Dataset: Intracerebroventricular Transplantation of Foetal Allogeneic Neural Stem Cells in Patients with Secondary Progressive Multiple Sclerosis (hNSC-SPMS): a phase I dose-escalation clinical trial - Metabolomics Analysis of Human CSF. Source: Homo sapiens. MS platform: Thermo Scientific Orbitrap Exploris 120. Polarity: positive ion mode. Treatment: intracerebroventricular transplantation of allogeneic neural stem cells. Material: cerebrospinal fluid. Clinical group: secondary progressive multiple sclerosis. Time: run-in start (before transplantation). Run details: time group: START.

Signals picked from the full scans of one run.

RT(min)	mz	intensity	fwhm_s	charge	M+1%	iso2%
2.80	294.939	2.0e6	1	1	5	-
2.80	531.387	1.4e6	3	1	30	-
2.80	498.901	1.2e6	12	-	-	-
2.80	486.147	9.4e5	2	1	26	18
2.82	487.361	2.0e6	3	1	26	4
2.83	374.303	4.7e6	2	1	25	3
2.83	443.335	2.8e6	3	1	26	-
2.84	855.207	2.6e7	3	1	80	65
2.84	331.284	5.0e6	2	1	23	2
2.84	313.274	3.9e6	2	1	19	2
2.84	773.074	1.5e6	2	1	64	52
2.85	850.252	1.3e7	2	1	80	66
2.85	815.215	9.8e5	3	1	78	63
2.86	399.308	3.1e6	3	1	20	-
2.87	544.110	1.1e6	2	1	49	29
2.88	559.131	8.6e8	2	1	52	37
2.88	554.176	1.6e8	2	1	49	30
2.88	371.101	9.3e7	2	1	24	17
2.88	519.139	6.5e7	2	1	44	24
2.88	563.125	2.7e7	2	1	22	4
2.88	537.150	2.0e7	2	1	40	26
2.88	223.064	7.5e6	2	1	7	8
2.88	355.070	5.4e6	2	-	-	-
2.88	627.119	5.3e6	2	1	47	27
2.88	581.114	4.6e6	2	1	41	20
2.88	445.120	3.4e6	3	-	-	-
2.88	582.208	3.4e6	3	1	61	28
2.88	575.106	2.8e6	2	1	32	29
2.88	297.082	2.6e6	2	-	-	-
2.88	167.055	2.5e6	2	-	-	-
2.88	149.045	2.1e6	2	-	-	-
2.88	503.108	2.0e6	2	1	48	29
2.88	190.071	2.0e6	2	-	-	-
2.88	355.282	1.7e6	3	1	35	-
2.88	248.059	1.4e6	2	-	-	-
2.88	299.062	1.4e6	2	-	-	-
2.88	356.069	1.3e6	2	-	-	-
2.88	177.040	1.1e6	2	-	-	-
2.88	375.095	1.0e6	2	-	-	-
2.88	281.052	9.0e5	2	-	-	-
2.89	545.079	1.9e6	1	1	46	20
2.90	850.252	4.3e6	2	1	82	62
2.90	374.303	1.6e6	1	1	23	-
2.92	331.284	5.2e6	2	1	21	2
2.92	313.274	2.9e6	2	1	20	2
2.92	353.266	2.6e6	2	1	21	2
2.94	709.149	1.4e7	1	1	65	47
2.94	554.176	8.5e6	2	1	48	26
2.94	704.193	5.7e6	1	1	63	41
2.94	485.113	2.4e6	16	1	32	-
2.94	425.215	1.5e6	23	-	-	-
2.94	537.150	9.7e5	2	1	43	-
2.96	144.982	1.1e7	19	1	5	49
3.00	709.149	8.5e6	2	1	68	46
3.00	704.193	2.6e6	2	1	60	43
3.00	158.964	1.1e6	9	1	3	-
3.01	256.264	4.9e6	2	1	17	1
3.01	90.977	2.1e6	7	-	-	-
3.01	74.096	1.7e6	9	1	3	-
3.03	413.324	1.0e6	2	1	24	3
3.04	282.279	4.3e7	2	1	20	2
3.06	635.130	6.1e6	2	1	58	38
3.06	630.174	3.9e6	2	1	51	35
3.06	703.117	3.0e6	2	1	55	36
3.06	595.137	1.2e6	2	1	50	33
3.07	649.146	2.2e6	1	1	54	34
3.07	644.190	1.1e6	1	1	48	31
3.10	282.279	3.6e6	2	1	20	1
3.12	499.128	1.3e7	2	1	43	23
3.12	376.319	9.7e6	2	1	24	3
3.12	494.173	5.1e6	2	1	37	21
3.12	445.120	3.2e6	2	1	33	19
3.12	477.146	1.1e6	2	1	33	19
3.12	354.337	2.8e6	2	1	22	2
3.12	408.309	2.0e6	2	1	23	3
3.12	336.326	1.0e6	2	1	21	-
3.12	226.180	9.6e5	2	1	13	-
3.13	455.335	1.1e6	2	1	28	4
3.18	485.345	1.1e6	2	1	29	4
3.19	408.309	9.5e5	2	1	23	3
3.23	619.098	5.3e6	2	1	55	36
3.23	614.143	1.6e6	2	1	53	35
3.25	341.305	1.3e6	2	1	23	2
3.26	359.316	2.3e6	2	1	24	2
3.27	695.097	2.8e6	1	1	56	41
3.27	690.141	1.9e6	1	1	54	39
3.28	647.166	4.9e6	3	1	57	38
3.28	642.211	3.7e6	4	1	57	36
3.29	669.241	1.3e6	2	1	55	31
3.31	654.210	1.2e6	1	1	53	-
3.31	619.099	1.7e6	3	1	59	32
3.32	701.138	3.8e6	3	1	53	-
3.32	656.226	2.9e6	3	1	55	35
3.32	649.124	1.6e6	3	1	47	42
3.32	241.074	1.3e6	3	1	10	15
3.32	633.150	4.8e8	2	1	58	44
3.32	223.064	2.0e7	2	1	6	8
3.32	593.158	1.9e7	2	1	47	29
3.32	371.101	1.8e7	3	1	21	17
3.32	445.120	8.1e6	2	1	35	19
3.32	355.070	4.0e6	3	1	25	13
3.32	611.169	3.8e6	3	1	54	33
3.32	224.063	3.1e6	2	1	5	5
3.32	577.127	1.4e6	2	1	43	37
3.32	248.059	1.1e6	3	-	-	-
3.32	389.112	1.1e6	2	1	28	14
3.33	628.195	1.1e8	3	1	58	42
3.33	655.132	3.3e6	3	1	55	40
3.33	297.082	1.1e6	2	-	-	-
3.33	703.135	1.5e6	3	1	44	12
3.34	654.211	8.9e5	1	-	-	-
3.35	144.982	5.4e6	3	1	5	-
3.37	785.147	4.4e6	1	1	67	52
3.38	359.316	1.8e6	3	1	23	2
3.38	381.298	1.5e6	2	1	21	3
3.41	783.167	7.4e6	2	1	69	54
3.41	778.212	2.2e6	2	1	71	52
3.44	707.169	9.4e5	3	1	73	43
3.46	852.231	1.8e6	5	1	75	60
3.47	675.423	1.1e6	3	1	51	10
3.47	857.186	4.1e6	6	1	77	62
3.47	762.181	1.0e6	3	-	-	-
3.50	778.212	1.1e6	2	1	68	48
3.50	783.167	4.3e6	2	1	70	52
3.50	917.153	9.9e5	3	1	74	63
3.57	785.147	1.2e6	2	1	64	46
3.59	310.311	3.8e6	2	1	21	2
3.59	430.914	1.3e6	25	-	-	-
3.59	158.964	1.1e6	21	-	-	-
3.60	721.185	2.1e6	4	1	58	41
3.60	716.230	1.4e6	4	1	60	39
3.61	723.164	1.5e6	2	1	58	44
3.61	362.926	1.4e6	25	1	6	-
3.62	924.271	2.6e6	7	1	82	71
3.62	929.226	5.8e6	7	1	88	76
3.63	90.977	2.1e6	18	-	-	-
3.65	709.149	1.3e6	2	1	62	42
3.70	336.326	2.2e6	2	1	24	4
3.70	785.148	4.0e6	2	1	59	49
3.72	803.170	3.1e6	5	1	64	-
3.72	781.188	1.4e8	4	1	75	61
3.72	777.234	3.8e7	5	-	-	-
3.72	741.196	7.6e6	4	1	67	51
3.72	573.147	6.7e6	2	1	43	25
3.72	519.139	2.3e6	3	1	36	24
3.73	568.192	2.6e6	2	1	39	28
3.74	776.233	5.2e7	5	-	-	-
3.74	778.232	3.0e7	5	1	46	19
3.74	804.265	1.2e6	6	-	-	-
3.75	802.248	1.1e6	4	1	70	32
3.75	709.149	3.7e6	2	1	58	39
3.75	805.169	1.6e6	5	-	-	-
3.75	805.266	9.8e5	5	1	81	40
3.75	704.193	9.4e5	2	1	63	36
3.76	785.149	2.2e6	2	1	64	52
3.76	81.045	3.0e6	4	1	3	-
3.77	74.096	2.3e6	5	1	5	-
3.78	124.087	1.2e6	2	-	-	-
3.78	113.071	1.2e6	2	-	-	-
3.78	425.215	3.4e6	3	1	21	3
3.78	485.113	1.6e6	3	1	37	21
3.78	540.890	1.0e6	2	1	9	-
3.79	226.951	2.1e7	2	1	3	1
3.79	90.977	1.2e7	2	1	1	-
3.79	430.914	6.7e6	2	1	7	3
3.79	362.926	5.8e6	2	1	6	2
3.79	633.151	4.4e6	3	1	54	32
3.79	559.132	3.8e6	3	1	39	25
3.79	566.889	3.3e6	2	1	9	4
3.79	294.939	2.4e6	2	1	5	-
3.79	702.864	2.2e6	2	1	11	5
3.79	634.876	2.1e6	2	1	10	-
3.79	838.839	1.4e6	1	1	16	-
3.79	608.877	9.1e5	2	1	9	-
3.79	906.826	9.1e5	1	1	21	-
3.79	158.964	5.3e6	2	1	2	-
3.79	498.901	4.5e6	2	1	8	3
3.79	595.223	2.7e6	2	1	44	22
3.79	543.100	1.8e6	2	1	47	27
3.79	770.851	1.8e6	1	1	9	-
3.79	144.982	6.1e7	1	1	5	50
3.79	797.162	6.9e6	1	1	71	59
3.79	247.167	4.8e6	1	1	11	-
3.79	121.966	2.7e6	1	-	-	-
3.79	123.964	1.7e6	1	-	-	-
3.79	103.956	1.5e6	1	-	-	-
3.79	140.068	1.4e6	1	-	-	-
3.79	102.128	1.2e6	2	-	-	-
3.80	304.894	2.2e6	1	-	-	-
3.80	223.988	2.0e6	8	1	6	-
3.80	372.882	8.9e5	1	-	-	-
3.80	94.045	5.9e6	2	-	-	-
3.80	82.537	2.8e6	1	-	-	-
3.80	73.532	1.0e6	2	-	-	-
3.80	151.035	1.0e6	1	-	-	-
3.81	111.020	7.4e7	2	-	-	-
3.81	112.018	2.9e7	2	-	-	-
3.81	109.522	1.7e7	1	-	-	-
3.81	99.512	1.5e7	1	-	-	-
3.81	184.986	1.2e7	2	1	5	37
